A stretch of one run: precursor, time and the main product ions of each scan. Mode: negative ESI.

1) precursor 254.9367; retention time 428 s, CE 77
|ProductMz|abundance [%]|
|---:|---:|
|89.9705|31|
|92.9269|25|
|96.0122|25|
|107.0589|24|
|119.0729|100|
|216.9638|36|
|218.9602|47|
|254.9342|42|

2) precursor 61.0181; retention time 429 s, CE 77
|ProductMz|abundance [%]|
|---:|---:|
|44.0134|1|
|45.9934|1|
|61.0181|100|

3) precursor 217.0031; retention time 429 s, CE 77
|ProductMz|abundance [%]|
|---:|---:|
|59.0139|100|
|119.0727|6|
|174.9927|30|
|217.0034|8|

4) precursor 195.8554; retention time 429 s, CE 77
|ProductMz|abundance [%]|
|---:|---:|
|45.9936|6|
|61.9884|100|
|76.3745|4|
|114.0564|19|

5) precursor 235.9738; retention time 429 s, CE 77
|ProductMz|abundance [%]|
|---:|---:|
|55.2893|6|
|59.0139|100|
|65.2188|5|
|104.9588|6|
|145.5946|6|
|177.5975|5|
|217.9803|6|

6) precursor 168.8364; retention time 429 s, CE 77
|ProductMz|abundance [%]|
|---:|---:|
|40.5166|2|
|43.1021|2|
|45.7978|1|
|62.1767|2|
|78.1000|1|
|100.2257|1|
|168.8365|100|

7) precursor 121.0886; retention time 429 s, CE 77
|ProductMz|abundance [%]|
|---:|---:|
|121.0295|2|
|121.0886|100|
|121.1115|1|
|121.1252|1|

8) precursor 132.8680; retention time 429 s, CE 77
|ProductMz|abundance [%]|
|---:|---:|
|41.7297|2|
|74.6529|2|
|85.1355|3|
|132.8680|100|

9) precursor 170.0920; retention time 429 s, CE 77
|ProductMz|abundance [%]|
|---:|---:|
|72.0092|40|
|87.1037|17|
|126.0936|21|
|153.0660|100|
|170.0922|50|

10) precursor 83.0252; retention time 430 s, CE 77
|ProductMz|abundance [%]|
|---:|---:|
|41.0147|30|
|83.0252|100|

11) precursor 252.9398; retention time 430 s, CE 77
|ProductMz|abundance [%]|
|---:|---:|
|54.9972|22|
|58.9428|24|
|59.8964|24|
|103.8997|23|
|119.0731|100|
|209.1551|34|
|216.9634|64|
|252.9413|28|

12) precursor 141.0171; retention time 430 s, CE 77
|ProductMz|abundance [%]|
|---:|---:|
|59.0139|100|

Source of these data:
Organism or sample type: Escherichia coli
Instrument: Thermo Orbitrap Exploris 240
Strain: clinical isolate
Time: 2 h
Treatment: untreated growth control
Material: bacterial cell pellet
Sample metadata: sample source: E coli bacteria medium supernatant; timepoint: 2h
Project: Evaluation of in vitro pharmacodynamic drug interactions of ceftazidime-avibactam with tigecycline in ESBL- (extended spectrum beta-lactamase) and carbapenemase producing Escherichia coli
